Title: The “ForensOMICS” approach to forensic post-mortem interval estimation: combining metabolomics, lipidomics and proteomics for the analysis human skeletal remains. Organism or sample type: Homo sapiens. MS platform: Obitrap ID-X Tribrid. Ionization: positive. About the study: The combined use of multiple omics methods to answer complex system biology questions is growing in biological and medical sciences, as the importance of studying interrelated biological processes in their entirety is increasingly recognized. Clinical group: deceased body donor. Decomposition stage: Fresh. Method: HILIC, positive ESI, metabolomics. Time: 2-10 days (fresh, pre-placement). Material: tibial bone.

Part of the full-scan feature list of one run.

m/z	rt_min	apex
110.0596	2.33	7.0e4
149.0703	2.33	6.5e4
174.0755	2.33	6.4e4
948.7156	2.34	2.3e5
285.1298	2.34	2.1e5
487.5185	2.34	2.1e5
344.2423	2.34	2.0e5
215.1018	2.34	1.9e5
326.2313	2.34	1.6e5
762.5179	2.34	1.5e5
538.0092	2.34	1.4e5
301.1635	2.34	1.4e5
491.8742	2.34	1.3e5
564.3387	2.34	1.3e5
687.1384	2.34	1.3e5
419.3148	2.34	1.1e5
194.1168	2.34	1.0e5
536.4011	2.34	1.0e5
877.6607	2.34	9.0e4
690.1457	2.34	8.3e4
570.4560	2.34	8.0e4
696.4352	2.34	7.9e4
663.4515	2.34	7.7e4
135.0547	2.34	7.6e4
582.7367	2.34	7.5e4
366.2246	2.34	7.4e4
612.5018	2.34	6.9e4
112.0752	2.34	6.4e4
245.1375	2.34	6.1e4
290.2468	2.35	3.7e5
227.1382	2.35	2.2e5
219.1734	2.35	6.1e4
571.3544	2.35	6.1e4
213.1226	2.36	1.5e5
523.3339	2.36	1.0e5
514.0087	2.36	9.4e4
295.1629	2.36	6.3e4
516.0065	2.36	6.0e4
997.6720	2.37	3.6e5
999.1766	2.37	1.1e5
501.0137	2.37	1.1e5
503.0119	2.37	7.7e4
273.1799	2.38	9.0e4
472.9823	2.38	8.5e4
315.1943	2.38	6.0e4
214.2521	2.39	3.7e5
174.1482	2.39	1.1e5
231.2446	2.39	1.0e5
273.1435	2.39	8.7e4
474.9799	2.39	6.4e4
282.0735	2.40	8.4e4
558.8866	2.42	1.4e5
559.1372	2.42	1.3e5
725.8328	2.42	1.2e5
314.1698	2.42	8.2e4
775.9835	2.42	7.1e4
370.2327	2.42	6.0e4
753.8462	2.43	3.8e5
768.8559	2.43	3.3e5
581.1503	2.43	2.8e5
564.3570	2.43	2.5e5
730.4962	2.43	2.5e5
215.9776	2.43	2.3e5
170.1168	2.43	2.1e5
602.4408	2.43	1.9e5
550.4170	2.43	1.7e5
250.1428	2.43	1.6e5
225.1225	2.43	1.5e5
569.8930	2.43	1.4e5
438.3776	2.43	1.4e5
920.6847	2.43	1.3e5
616.9567	2.43	1.2e5
638.9709	2.43	1.2e5
125.0704	2.43	1.2e5
793.0619	2.43	1.2e5
753.9702	2.43	1.2e5
709.9454	2.43	1.2e5
731.9574	2.43	1.1e5
581.4012	2.43	1.1e5
646.9680	2.43	1.0e5
302.1737	2.43	9.7e4
621.8925	2.43	9.6e4
231.0967	2.43	9.6e4
424.3624	2.43	9.5e4
797.9964	2.43	9.5e4
599.8791	2.43	9.4e4
581.6525	2.43	9.4e4
511.3258	2.43	9.3e4
508.4554	2.43	9.0e4
514.3884	2.43	8.8e4
524.4503	2.43	8.7e4
223.1069	2.43	8.3e4
568.4762	2.43	8.2e4
612.5023	2.43	8.1e4
370.1965	2.43	7.9e4
251.1843	2.43	7.7e4
773.6152	2.43	7.7e4
626.4278	2.43	7.7e4
372.2484	2.43	7.6e4
729.5894	2.43	7.1e4
310.2398	2.43	7.0e4
328.2218	2.43	6.9e4
181.0964	2.43	6.8e4
445.2869	2.43	6.6e4
555.8536	2.43	6.2e4
423.2739	2.43	6.1e4
468.3881	2.43	6.1e4
464.4297	2.43	6.1e4
578.3709	2.43	6.0e4
172.0961	2.44	1.9e5
570.1441	2.44	1.6e5
563.1359	2.45	9.2e4
730.1619	2.46	3.3e5
145.0965	2.46	2.9e5
580.8995	2.46	1.5e5
562.8851	2.46	7.6e4
263.0805	2.46	7.3e4
485.3549	2.46	6.5e4
744.8374	2.47	3.8e5
388.2535	2.47	3.7e5
520.3310	2.47	2.9e5
904.6896	2.47	2.7e5
800.0562	2.47	2.5e5
709.4435	2.47	2.5e5
768.5225	2.47	2.4e5
385.3783	2.47	2.4e5
948.7159	2.47	2.3e5
271.1278	2.47	2.3e5
783.1968	2.47	2.1e5
687.4301	2.47	2.1e5
665.4171	2.47	2.1e5
340.1957	2.47	2.0e5
769.1904	2.47	1.9e5
528.4045	2.47	1.9e5
535.9001	2.47	1.9e5
876.6587	2.47	1.8e5
592.1571	2.47	1.8e5
319.1640	2.47	1.8e5
759.1779	2.47	1.7e5
603.1632	2.47	1.7e5
508.3238	2.47	1.7e5
772.6119	2.47	1.7e5
992.7422	2.47	1.7e5
860.6636	2.47	1.7e5
684.5594	2.47	1.6e5
745.1717	2.47	1.6e5
774.1876	2.47	1.6e5
395.3041	2.47	1.5e5
753.4689	2.47	1.5e5
797.8721	2.47	1.4e5
880.6125	2.47	1.4e5
730.8304	2.47	1.4e5
721.5045	2.47	1.4e5
552.3497	2.47	1.4e5
308.2208	2.47	1.4e5
596.5080	2.47	1.4e5
728.5859	2.47	1.4e5
602.9124	2.47	1.3e5
552.4811	2.47	1.3e5
775.4819	2.47	1.3e5
539.3822	2.47	1.3e5
482.4037	2.47	1.3e5
832.6327	2.47	1.3e5
368.2405	2.47	1.2e5
209.1375	2.47	1.2e5
585.1496	2.47	1.1e5
346.2579	2.47	1.1e5
591.9064	2.47	1.1e5
614.1702	2.47	1.1e5
443.2317	2.47	1.1e5
643.9052	2.47	1.1e5
708.5094	2.47	1.1e5
788.6065	2.47	1.1e5
690.9941	2.47	1.0e5
404.2170	2.47	1.0e5
581.7006	2.47	1.0e5
584.8980	2.47	1.0e5
555.3514	2.47	9.7e4
558.4153	2.47	9.7e4
567.0249	2.47	9.5e4
573.8918	2.47	9.2e4
459.2847	2.47	8.9e4
921.6878	2.47	8.9e4
328.2470	2.47	8.8e4
533.3388	2.47	8.8e4
656.5283	2.47	8.6e4
596.7107	2.47	8.3e4
565.3592	2.47	8.2e4
477.3084	2.47	8.0e4
614.4815	2.47	8.0e4
817.6413	2.47	7.7e4
384.2949	2.47	7.6e4
182.0916	2.47	7.5e4
574.1427	2.47	7.5e4
614.4206	2.47	7.4e4
713.0072	2.47	7.2e4
280.1275	2.47	6.6e4
797.4947	2.47	6.5e4
489.3127	2.47	6.5e4
192.1375	2.47	6.4e4
371.2270	2.47	6.3e4
471.7944	2.47	6.1e4
228.2677	2.48	7.5e4
812.8822	2.48	7.3e4
333.1507	2.51	2.5e5
108.0550	2.51	2.0e5
284.1691	2.51	1.3e5
267.1427	2.51	1.0e5
281.1470	2.51	7.1e4
666.4220	2.51	6.9e4
289.1247	2.51	6.7e4
377.1776	2.54	1.8e5
421.2036	2.54	1.4e5
465.2293	2.54	1.1e5
501.0137	2.56	2.3e5
653.4237	2.56	6.3e4
535.3984	2.57	3.9e5
548.3257	2.57	3.3e5
356.1806	2.57	3.3e5
173.4590	2.57	3.3e5
298.2001	2.57	2.9e5
594.4432	2.57	2.8e5
137.0703	2.57	2.3e5
741.4758	2.57	2.1e5
304.2986	2.57	2.0e5
572.4300	2.57	1.6e5
719.9655	2.57	1.4e5
172.2053	2.57	1.4e5
675.4375	2.57	1.3e5
370.2320	2.57	1.3e5
749.0362	2.57	1.2e5
332.3299	2.57	1.2e5
271.1279	2.57	1.2e5
697.4497	2.57	1.1e5
580.4274	2.57	1.1e5
253.1636	2.57	1.1e5
472.9824	2.57	1.1e5
700.5541	2.57	1.1e5
592.3516	2.57	1.0e5
182.0296	2.57	9.7e4
668.9813	2.57	9.2e4
386.2379	2.57	9.0e4
534.3852	2.57	8.9e4
608.0964	2.57	8.0e4
506.3909	2.57	7.4e4
308.1593	2.57	7.4e4
646.9681	2.57	7.0e4
578.7450	2.57	6.8e4
309.2258	2.57	6.8e4
116.0523	2.58	2.8e5
309.2048	2.58	2.1e5
317.1630	2.58	9.8e4
368.2161	2.58	8.9e4
741.9781	2.58	8.4e4
231.0967	2.59	3.2e5
410.2657	2.59	3.2e5
223.0391	2.59	2.9e5
438.2967	2.59	2.8e5
312.1542	2.59	2.7e5
257.1487	2.59	2.6e5
423.0897	2.59	2.2e5
353.2311	2.59	2.1e5
393.2393	2.59	2.0e5
245.1486	2.59	1.8e5
514.0084	2.59	1.8e5
441.2697	2.59	1.8e5
291.1944	2.59	1.6e5
315.1939	2.59	1.5e5
443.2852	2.59	1.5e5
230.1378	2.59	1.5e5
328.1856	2.59	1.4e5
516.0063	2.59	1.3e5
474.2897	2.59	1.2e5
212.1273	2.59	9.9e4
441.2332	2.59	9.9e4
245.0209	2.59	7.1e4
209.0913	2.59	6.4e4
317.2100	2.60	3.9e5
335.2204	2.60	3.7e5
330.2011	2.60	3.1e5
211.1069	2.60	2.7e5
342.1651	2.60	2.5e5
356.2171	2.60	2.4e5
197.0913	2.60	2.3e5
232.0266	2.60	2.2e5
369.2262	2.60	2.1e5
344.1807	2.60	2.1e5
367.2105	2.60	2.1e5
241.1174	2.60	1.9e5
500.3064	2.60	1.8e5
116.0701	2.60	1.8e5
326.2312	2.60	1.8e5
429.2695	2.60	1.8e5
452.2490	2.60	1.7e5
349.1999	2.60	1.7e5
311.2206	2.60	1.7e5
269.1485	2.60	1.5e5
369.2126	2.60	1.5e5
123.0436	2.60	1.5e5
371.1595	2.60	1.5e5
328.2217	2.60	1.5e5
362.2528	2.60	1.3e5
354.2013	2.60	1.3e5
357.1434	2.60	1.3e5
397.2072	2.60	1.2e5
182.0805	2.60	1.2e5
330.1647	2.60	1.2e5
399.2228	2.60	1.1e5
223.1069	2.60	1.1e5
275.1996	2.60	1.1e5
324.1542	2.60	1.1e5
296.1592	2.60	1.1e5
430.2636	2.60	1.0e5
364.1848	2.60	9.9e4
449.2748	2.60	9.5e4
154.0857	2.60	9.2e4
156.1013	2.60	9.2e4
120.0803	2.60	8.9e4
235.1171	2.60	7.5e4
184.0960	2.60	7.1e4
377.2317	2.60	7.0e4
257.1122	2.60	6.9e4
358.2326	2.60	6.6e4
381.2126	2.60	6.5e4
279.1323	2.60	6.4e4
411.2225	2.60	6.4e4
335.1701	2.61	3.4e5
426.3569	2.61	3.4e5
219.1735	2.61	2.9e5
312.1906	2.61	2.9e5
211.1434	2.61	2.8e5
293.2101	2.61	2.7e5
239.1379	2.61	2.6e5
400.3412	2.61	2.5e5
325.2263	2.61	2.5e5
256.1646	2.61	2.4e5
293.1598	2.61	2.3e5
282.1438	2.61	2.3e5
146.9798	2.61	2.3e5
268.1282	2.61	2.2e5
227.1018	2.61	2.1e5
172.0962	2.61	1.8e5
300.1543	2.61	1.8e5
125.0705	2.61	1.6e5
355.1967	2.61	1.6e5
140.0701	2.61	1.2e5
124.0752	2.61	1.1e5
128.0701	2.61	1.1e5
272.1231	2.61	1.1e5
353.1810	2.61	1.1e5
390.2844	2.61	1.1e5
209.1277	2.61	1.1e5
340.1858	2.61	1.1e5
361.2355	2.61	1.0e5
409.2194	2.61	1.0e5
114.0545	2.61	1.0e5
253.1539	2.61	1.0e5
229.1174	2.61	9.8e4
297.1543	2.61	9.7e4
314.1697	2.61	9.7e4
212.1386	2.61	9.6e4
149.0704	2.61	9.5e4
541.2616	2.61	9.4e4
121.9657	2.61	9.3e4
168.1013	2.61	9.1e4
326.1699	2.61	8.7e4
310.1747	2.61	8.6e4
185.1277	2.61	8.3e4
331.1892	2.61	8.0e4
173.0915	2.61	7.9e4
142.0857	2.61	7.6e4
314.2061	2.61	7.1e4
370.2581	2.61	7.1e4
266.1487	2.61	6.7e4
173.4622	2.62	3.5e5
356.3514	2.62	2.8e5
152.0700	2.62	2.5e5
404.2633	2.62	2.1e5
342.2013	2.62	1.5e5
341.3518	2.62	1.3e5
315.2017	2.62	1.2e5
242.1126	2.62	1.2e5
397.2436	2.62	1.2e5
222.1228	2.62	1.1e5
466.2640	2.62	1.1e5
324.3249	2.62	1.0e5
244.1282	2.62	9.7e4
284.1230	2.62	9.4e4
261.1225	2.62	9.2e4
270.1801	2.62	9.1e4
355.3673	2.62	8.9e4
367.1969	2.62	8.8e4
365.1813	2.62	8.3e4
103.9552	2.62	7.5e4
306.2416	2.63	2.3e5
313.3202	2.63	2.2e5
401.2384	2.63	1.9e5
371.1918	2.63	1.8e5
111.0548	2.63	1.7e5
296.2936	2.63	1.6e5
